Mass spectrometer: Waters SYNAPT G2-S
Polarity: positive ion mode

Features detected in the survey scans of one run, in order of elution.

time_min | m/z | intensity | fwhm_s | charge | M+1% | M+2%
7.96 | 449.148 | 4.2e3 | 26 | - | - | -
7.96 | 281.209 | 3.2e3 | 85 | - | - | -
8.02 | 209.154 | 9.4e3 | 43 | - | - | -
8.02 | 267.175 | 6.0e3 | 12 | - | - | -
8.02 | 317.118 | 5.5e3 | 12 | - | - | -
8.02 | 457.219 | 4.7e3 | 30 | - | - | -
8.02 | 359.183 | 4.6e3 | 68 | - | - | -
8.02 | 323.162 | 3.8e3 | 26 | - | - | -
8.02 | 189.128 | 3.3e3 | 51 | - | - | -
8.02 | 369.261 | 3.3e3 | 44 | - | - | -
8.08 | 349.175 | 5.5e3 | 30 | - | - | -
8.08 | 271.168 | 5.4e3 | 39 | - | - | -
8.08 | 387.177 | 5.2e3 | 25 | - | - | -
8.08 | 293.151 | 4.1e3 | 30 | - | - | -
8.08 | 283.225 | 2.5e3 | 30 | - | - | -
8.17 | 227.201 | 1.1e4 | 18 | - | - | -
8.17 | 323.255 | 8.4e3 | 51 | 1 | 25 | -
8.17 | 327.193 | 8.4e3 | 26 | - | - | -
8.17 | 327.251 | 8.0e3 | 35 | - | - | -
8.17 | 363.214 | 7.4e3 | 21 | - | - | -
8.17 | 313.178 | 7.1e3 | 30 | - | - | -
8.17 | 305.209 | 6.9e3 | 69 | - | - | -
8.17 | 279.193 | 6.7e3 | 73 | - | - | -
8.17 | 339.193 | 6.1e3 | 51 | - | - | -
8.17 | 351.192 | 5.8e3 | 44 | - | - | -
8.17 | 294.214 | 4.5e3 | 34 | - | - | -
8.17 | 473.214 | 3.8e3 | 34 | - | - | -
8.17 | 203.180 | 3.4e3 | 120 | - | - | -
8.17 | 325.177 | 3.0e3 | 64 | - | - | -
8.17 | 451.267 | 2.2e3 | 48 | - | - | -
8.17 | 439.266 | 1.6e3 | 34 | - | - | -
8.23 | 391.245 | 1.2e4 | 26 | 1 | 39 | -
8.23 | 364.246 | 9.2e3 | 18 | - | - | -
8.23 | 383.309 | 9.0e3 | 26 | - | - | -
8.23 | 181.159 | 7.3e3 | 26 | - | - | -
8.23 | 261.183 | 5.7e3 | 42 | - | - | -
8.23 | 269.152 | 3.4e3 | 35 | - | - | -
8.23 | 298.347 | 3.3e3 | 30 | - | - | -
8.23 | 427.209 | 2.7e3 | 51 | - | - | -
8.23 | 481.276 | 2.0e3 | 37 | - | - | -
8.31 | 261.221 | 8.8e3 | 21 | - | - | -
8.31 | 515.370 | 7.4e3 | 18 | - | - | -
8.31 | 347.219 | 7.4e3 | 25 | - | - | -
8.31 | 292.227 | 6.8e3 | 26 | - | - | -
8.31 | 223.169 | 6.3e3 | 26 | - | - | -
8.31 | 243.211 | 6.0e3 | 21 | - | - | -
8.31 | 321.326 | 4.1e3 | 21 | - | - | -
8.31 | 377.229 | 3.4e3 | 55 | - | - | -
8.31 | 345.243 | 3.2e3 | 64 | - | - | -
8.31 | 271.206 | 2.5e3 | 46 | - | - | -
8.31 | 128.063 | 2.3e3 | 154 | - | - | -
8.31 | 281.152 | 1.9e3 | 46 | - | - | -
8.31 | 371.258 | 1.5e3 | 34 | - | - | -
8.37 | 287.199 | 1.2e4 | 18 | - | - | -
8.37 | 385.255 | 1.0e4 | 12 | - | - | -
8.37 | 211.169 | 1.0e4 | 21 | - | - | -
8.37 | 329.250 | 1.0e4 | 42 | 1 | 26 | -
8.37 | 299.164 | 9.6e3 | 21 | - | - | -
8.37 | 275.200 | 8.4e3 | 90 | - | - | -
8.37 | 295.188 | 7.9e3 | 21 | - | - | -
8.37 | 195.175 | 6.7e3 | 35 | - | - | -
8.37 | 193.159 | 6.3e3 | 42 | - | - | -
8.37 | 369.242 | 5.7e3 | 46 | - | - | -
8.37 | 249.221 | 3.5e3 | 42 | - | - | -
8.37 | 265.216 | 3.4e3 | 51 | - | - | -
8.37 | 495.293 | 3.2e3 | 48 | - | - | -
8.37 | 307.167 | 3.1e3 | 48 | - | - | -
8.37 | 461.258 | 3.0e3 | 34 | - | - | -
8.37 | 211.149 | 2.4e3 | 34 | - | - | -
8.37 | 583.322 | 1.7e3 | 47 | - | - | -
8.46 | 209.154 | 9.7e3 | 16 | - | - | -
8.46 | 479.296 | 9.4e3 | 12 | - | - | -
8.46 | 207.175 | 8.8e3 | 26 | - | - | -
8.46 | 133.065 | 6.6e3 | 16 | - | - | -
8.46 | 285.184 | 6.1e3 | 51 | - | - | -
8.46 | 373.198 | 5.8e3 | 25 | - | - | -
8.46 | 341.209 | 5.7e3 | 48 | - | - | -
8.46 | 215.143 | 3.6e3 | 26 | - | - | -
8.46 | 296.259 | 2.8e3 | 30 | - | - | -
8.46 | 502.289 | 1.6e3 | 34 | - | - | -
8.52 | 237.222 | 1.0e4 | 18 | - | - | -
8.52 | 219.211 | 8.6e3 | 26 | - | - | -
8.52 | 311.198 | 8.5e3 | 21 | - | - | -
8.52 | 145.102 | 8.0e3 | 18 | - | - | -
8.52 | 413.267 | 7.6e3 | 30 | - | - | -
8.52 | 461.287 | 5.7e3 | 25 | - | - | -
8.52 | 305.151 | 5.4e3 | 25 | - | - | -
8.52 | 117.071 | 4.8e3 | 21 | - | - | -
8.52 | 203.143 | 4.8e3 | 35 | - | - | -
8.52 | 283.169 | 4.3e3 | 30 | - | - | -
8.52 | 115.055 | 2.6e3 | 34 | - | - | -
8.58 | 281.247 | 1.2e4 | 21 | - | - | -
8.58 | 421.257 | 1.0e4 | 30 | - | - | -
8.58 | 309.204 | 8.8e3 | 16 | - | - | -
8.58 | 355.224 | 6.8e3 | 26 | - | - | -
8.58 | 217.159 | 6.7e3 | 60 | - | - | -
8.58 | 309.241 | 2.4e3 | 78 | - | - | -
8.58 | 241.158 | 2.2e3 | 34 | - | - | -
8.58 | 509.309 | 1.9e3 | 39 | - | - | -
8.67 | 177.164 | 1.2e4 | 18 | - | - | -
8.67 | 480.307 | 6.5e3 | 48 | 1 | 49 | -
8.67 | 457.198 | 4.7e3 | 34 | - | - | -
8.67 | 163.112 | 2.6e3 | 35 | - | - | -
8.73 | 361.235 | 8.8e3 | 23 | - | - | -
8.73 | 505.312 | 6.2e3 | 53 | - | - | -
8.73 | 549.339 | 5.7e3 | 34 | - | - | -
8.73 | 255.175 | 4.8e3 | 14 | - | - | -
8.81 | 347.219 | 8.0e3 | 18 | - | - | -
8.81 | 717.452 | 7.2e3 | 21 | - | - | -
8.81 | 221.190 | 6.2e3 | 25 | - | - | -
8.81 | 561.339 | 5.5e3 | 34 | - | - | -
8.81 | 499.375 | 5.0e3 | 26 | - | - | -
8.81 | 293.246 | 5.0e3 | 39 | - | - | -
8.81 | 455.313 | 4.7e3 | 18 | - | - | -
8.81 | 297.184 | 4.4e3 | 60 | - | - | -
8.81 | 351.287 | 3.9e3 | 13 | - | - | -
8.81 | 356.297 | 3.8e3 | 64 | - | - | -
8.81 | 229.159 | 3.6e3 | 35 | - | - | -
8.81 | 629.536 | 3.1e3 | 30 | - | - | -
8.81 | 510.353 | 2.7e3 | 35 | - | - | -
8.87 | 299.199 | 1.2e4 | 21 | - | - | -
8.87 | 393.260 | 1.1e4 | 21 | - | - | -
8.87 | 545.344 | 1.1e4 | 30 | - | - | -
8.87 | 323.256 | 8.6e3 | 18 | - | - | -
8.87 | 307.261 | 8.4e3 | 43 | - | - | -
8.87 | 323.219 | 8.3e3 | 26 | - | - | -
8.87 | 100.957 | 7.6e3 | 103 | - | - | -
8.87 | 325.214 | 6.9e3 | 26 | - | - | -
8.87 | 563.354 | 6.2e3 | 34 | - | - | -
8.87 | 289.215 | 5.8e3 | 55 | - | - | -
8.87 | 141.984 | 5.6e3 | 103 | - | - | -
8.87 | 365.266 | 5.4e3 | 38 | - | - | -
8.87 | 347.256 | 5.4e3 | 44 | - | - | -
8.87 | 233.190 | 5.3e3 | 26 | - | - | -
8.87 | 333.240 | 5.2e3 | 51 | - | - | -
8.87 | 455.240 | 5.2e3 | 21 | - | - | -
8.87 | 115.965 | 4.3e3 | 99 | - | - | -
8.87 | 124.965 | 4.3e3 | 85 | - | - | -
8.87 | 418.333 | 4.1e3 | 23 | - | - | -
8.87 | 243.885 | 2.7e3 | 51 | - | - | -
8.87 | 559.323 | 2.6e3 | 43 | - | - | -
8.96 | 135.117 | 1.1e4 | 39 | - | - | -
8.96 | 173.133 | 1.1e4 | 30 | - | - | -
8.96 | 409.256 | 8.5e3 | 26 | - | - | -
8.96 | 303.230 | 8.3e3 | 43 | - | - | -
8.96 | 401.229 | 6.9e3 | 25 | - | - | -
8.96 | 123.117 | 6.7e3 | 95 | - | - | -
8.96 | 355.178 | 6.7e3 | 30 | - | - | -
8.96 | 361.271 | 5.9e3 | 51 | - | - | -
8.96 | 273.221 | 5.6e3 | 48 | - | - | -
8.96 | 547.324 | 5.3e3 | 43 | - | - | -
8.96 | 269.190 | 5.0e3 | 34 | - | - | -
8.96 | 475.303 | 4.3e3 | 39 | - | - | -
8.96 | 431.277 | 3.8e3 | 34 | - | - | -
8.96 | 561.315 | 3.6e3 | 21 | - | - | -
8.96 | 233.227 | 3.2e3 | 39 | - | - | -
9.02 | 363.250 | 1.2e4 | 21 | - | - | -
9.02 | 322.243 | 7.6e3 | 35 | - | - | -
9.02 | 445.255 | 7.0e3 | 13 | - | - | -
9.02 | 353.267 | 6.5e3 | 25 | - | - | -
9.02 | 243.174 | 5.2e3 | 48 | - | - | -
9.02 | 526.311 | 4.9e3 | 38 | - | - | -
9.02 | 137.133 | 4.7e3 | 78 | - | - | -
9.02 | 151.149 | 3.5e3 | 108 | - | - | -
9.02 | 337.214 | 3.5e3 | 65 | - | - | -
9.08 | 111.117 | 5.8e3 | 39 | - | - | -
9.08 | 239.237 | 5.6e3 | 21 | - | - | -
9.08 | 421.292 | 5.1e3 | 48 | - | - | -
9.08 | 423.307 | 2.3e3 | 21 | - | - | -
9.17 | 497.394 | 1.2e4 | 13 | - | - | -
9.17 | 389.266 | 1.0e4 | 30 | - | - | -
9.17 | 433.291 | 1.0e4 | 21 | - | - | -
9.17 | 477.317 | 9.5e3 | 18 | - | - | -
9.17 | 223.206 | 6.3e3 | 43 | - | - | -
9.17 | 321.220 | 6.0e3 | 26 | - | - | -
9.23 | 695.411 | 1.1e4 | 47 | - | - | -
9.23 | 439.303 | 1.0e4 | 26 | - | - | -
9.23 | 151.097 | 9.5e3 | 25 | - | - | -
9.23 | 475.340 | 8.8e3 | 35 | - | - | -
9.23 | 251.237 | 5.3e3 | 60 | - | - | -
9.23 | 195.122 | 4.6e3 | 42 | - | - | -
9.23 | 245.190 | 3.1e3 | 26 | - | - | -
9.31 | 421.351 | 1.2e4 | 18 | - | - | -
9.31 | 377.325 | 1.1e4 | 25 | - | - | -
9.31 | 465.377 | 9.3e3 | 18 | - | - | -
9.31 | 702.534 | 9.0e3 | 23 | 1 | 43 | -
9.31 | 483.271 | 8.2e3 | 26 | - | - | -
9.31 | 553.424 | 7.5e3 | 23 | - | - | -
9.31 | 497.358 | 7.2e3 | 26 | - | - | -
9.31 | 751.515 | 6.6e3 | 21 | - | - | -
9.31 | 461.322 | 6.5e3 | 34 | - | - | -
9.31 | 767.489 | 6.4e3 | 18 | - | - | -
9.31 | 391.281 | 6.1e3 | 34 | - | - | -
9.31 | 746.561 | 5.7e3 | 18 | - | - | -
9.31 | 509.403 | 5.7e3 | 18 | - | - | -
9.31 | 438.378 | 5.1e3 | 18 | - | - | -
9.31 | 317.246 | 4.8e3 | 26 | - | - | -
9.31 | 811.516 | 4.7e3 | 18 | - | - | -
9.31 | 532.419 | 4.3e3 | 34 | - | - | -
9.31 | 257.190 | 3.5e3 | 21 | - | - | -
